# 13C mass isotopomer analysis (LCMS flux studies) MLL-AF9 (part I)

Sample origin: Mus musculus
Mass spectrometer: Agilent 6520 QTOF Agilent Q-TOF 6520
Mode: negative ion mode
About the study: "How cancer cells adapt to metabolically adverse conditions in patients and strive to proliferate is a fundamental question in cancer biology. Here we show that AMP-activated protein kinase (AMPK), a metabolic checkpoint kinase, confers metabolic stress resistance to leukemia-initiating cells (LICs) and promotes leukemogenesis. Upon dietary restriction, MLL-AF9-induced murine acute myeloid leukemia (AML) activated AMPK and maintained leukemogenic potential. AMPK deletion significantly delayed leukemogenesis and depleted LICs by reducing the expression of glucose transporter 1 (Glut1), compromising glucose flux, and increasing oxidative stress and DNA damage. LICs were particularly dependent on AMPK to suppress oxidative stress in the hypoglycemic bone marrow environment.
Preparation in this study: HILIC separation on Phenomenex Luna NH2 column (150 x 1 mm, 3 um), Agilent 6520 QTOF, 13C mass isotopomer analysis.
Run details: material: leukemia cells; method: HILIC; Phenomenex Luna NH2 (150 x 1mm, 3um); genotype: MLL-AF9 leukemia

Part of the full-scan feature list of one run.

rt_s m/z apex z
775 419.002 1.2e3 -
775 250.029 1.2e3 -
776 417.002 2.3e3 -
776 241.959 1.2e3 -
776 208.011 1.2e3 -
777 207.005 1.4e3 -
777 217.005 1.2e3 -
779 283.944 2.2e3 -
779 116.967 1.2e3 -
780 285.943 1.4e3 -
782 327.027 2.4e3 -
784 820.576 2.4e3 -
784 760.512 1.4e3 -
784 173.956 1.3e3 -
785 249.030 4.9e3 -
785 444.131 3.1e3 -
785 260.021 2.0e3 -
785 94.924 1.3e3 -
786 810.528 1.4e3 1
786 152.935 1.3e3 -
786 577.498 1.3e3 -
787 635.221 3.9e3 -
787 821.573 1.9e3 1
787 772.509 1.4e3 -
788 367.242 1.9e3 -
788 390.130 1.2e3 -
788 505.067 1.2e3 -
788 199.804 1.2e3 -
789 389.122 1.6e3 -
789 339.035 1.2e3 -
790 92.928 2.4e3 -
791 249.033 4.6e3 -
791 271.155 2.3e3 -
792 445.132 1.4e3 -
793 326.033 1.7e3 -
793 276.051 1.2e3 -
794 576.029 4.3e3 1
794 311.184 2.0e3 -
794 778.016 1.7e3 1
794 562.035 1.4e3 1
794 261.131 1.2e3 -
795 698.079 1.9e3 1
795 328.039 1.6e3 -
795 544.065 1.4e3 -
795 271.098 1.3e3 -
796 388.130 2.6e3 -
796 698.073 1.9e3 -
797 547.086 3.1e3 -
797 495.064 1.4e3 -
798 428.025 5.7e3 1
798 547.111 3.1e3 -
798 637.215 2.1e3 -
798 603.017 2.0e3 -
798 605.012 1.7e3 -
800 390.128 1.3e3 -
801 249.032 4.9e3 -
801 304.062 1.7e3 -
802 248.042 1.5e3 -
802 317.096 1.4e3 -
802 932.449 1.3e3 -
803 271.101 2.5e3 -
803 772.514 1.3e3 1
803 136.891 1.3e3 -
804 261.054 1.4e3 -
804 214.913 1.4e3 -
804 918.333 1.3e3 1
805 770.534 1.3e3 -
807 174.954 3.5e3 -
808 316.061 1.3e3 -
809 486.249 1.4e3 -
810 521.108 5.0e3 1
810 234.921 3.1e3 -
810 932.442 1.4e3 2
810 515.151 1.2e3 -
811 288.908 2.6e3 -
811 197.806 2.5e3 -
811 261.128 1.2e3 -
812 501.264 1.3e3 -
812 339.030 1.2e3 -
813 345.088 4.1e3 -
813 195.032 1.8e3 -
813 905.471 1.6e3 -
813 329.093 1.5e3 -
814 162.838 2.4e3 -
814 401.048 1.2e3 -
815 195.810 2.0e3 -
815 390.129 1.5e3 -
816 904.970 3.0e3 -
816 347.090 2.0e3 -
816 260.917 1.5e3 -
816 215.032 1.2e3 -
817 378.133 4.8e3 1
817 399.051 2.2e3 -
817 209.933 1.2e3 -
818 1086.028 2.3e3 2
818 261.057 1.2e3 -
819 253.048 2.0e3 -
819 332.916 1.5e3 -
819 529.283 1.4e3 -
819 674.199 1.4e3 1
819 472.244 1.2e3 -
820 445.135 1.2e3 -
821 389.119 1.9e3 -
821 423.093 1.5e3 -
821 199.803 1.4e3 -
821 621.333 1.4e3 1
822 636.233 3.6e3 -
822 327.029 3.3e3 -
822 347.096 1.5e3 -
822 515.279 1.3e3 -
822 619.237 1.3e3 -
824 330.079 1.7e3 -
824 282.097 1.3e3 -
824 177.021 1.2e3 -
825 672.221 1.6e3 1
825 501.265 1.4e3 -
825 770.529 1.4e3 1
825 159.844 1.2e3 -
825 372.134 1.2e3 -
826 431.179 1.2e3 -
826 406.157 1.2e3 -
827 617.237 2.7e3 -
827 670.222 2.1e3 -
827 276.930 1.6e3 -
827 364.114 1.5e3 -
827 513.289 1.5e3 -
828 249.033 5.5e3 -
828 343.090 3.1e3 -
828 472.243 1.6e3 -
828 270.939 1.4e3 -
828 489.269 1.2e3 -
829 618.233 3.6e3 -
829 332.914 1.7e3 -
829 261.127 1.4e3 -
829 333.104 1.3e3 -
829 364.119 1.2e3 -
830 274.099 2.0e3 -
831 312.907 3.8e3 -
831 314.903 1.8e3 -
831 276.048 1.4e3 -
831 274.137 1.3e3 -
832 515.277 1.4e3 -
833 429.056 2.7e3 1
834 210.931 4.8e3 -
834 286.911 4.5e3 -
834 336.896 2.7e3 1
834 470.262 2.0e3 -
834 196.903 1.2e3 -
835 330.918 3.1e3 -
835 636.241 2.9e3 -
835 331.103 2.5e3 -
835 209.932 1.4e3 -
835 431.172 1.4e3 -
835 248.042 1.3e3 -
836 274.051 2.6e3 -
836 580.257 2.5e3 -
836 435.249 1.4e3 -
836 503.268 1.3e3 -
836 276.051 1.2e3 -
837 469.288 3.0e3 -
837 160.841 2.5e3 -
837 257.924 2.4e3 -
838 233.923 2.2e3 -
838 250.058 1.8e3 -
838 304.065 1.3e3 -
839 467.277 4.6e3 1
840 223.206 3.3e3 -
840 467.036 1.9e3 -
840 505.009 1.2e3 -
841 239.034 4.2e3 -
841 503.011 3.3e3 -
841 171.077 2.7e3 -
842 267.195 3.0e3 -
842 211.077 1.3e3 -
842 628.121 1.2e3 -
843 437.266 3.0e3 -
844 171.006 2.8e3 -
844 260.090 2.1e3 -
844 997.013 1.5e3 -
845 182.058 3.1e3 -
845 96.969 1.6e3 -
846 246.019 1.8e3 -
846 389.128 1.4e3 -
847 78.959 3.8e3 -
847 644.314 2.4e3 2
847 329.090 1.6e3 -
847 296.012 1.3e3 -
847 762.848 1.2e3 -
848 122.984 2.6e3 -
848 473.240 1.4e3 -
848 261.057 1.2e3 -
849 635.239 2.5e3 -
849 327.030 1.8e3 -
849 630.300 1.7e3 2
849 336.899 1.5e3 -
849 401.094 1.4e3 -
849 136.891 1.3e3 -
849 278.045 1.3e3 -
849 545.271 1.2e3 -
850 431.226 3.2e3 -
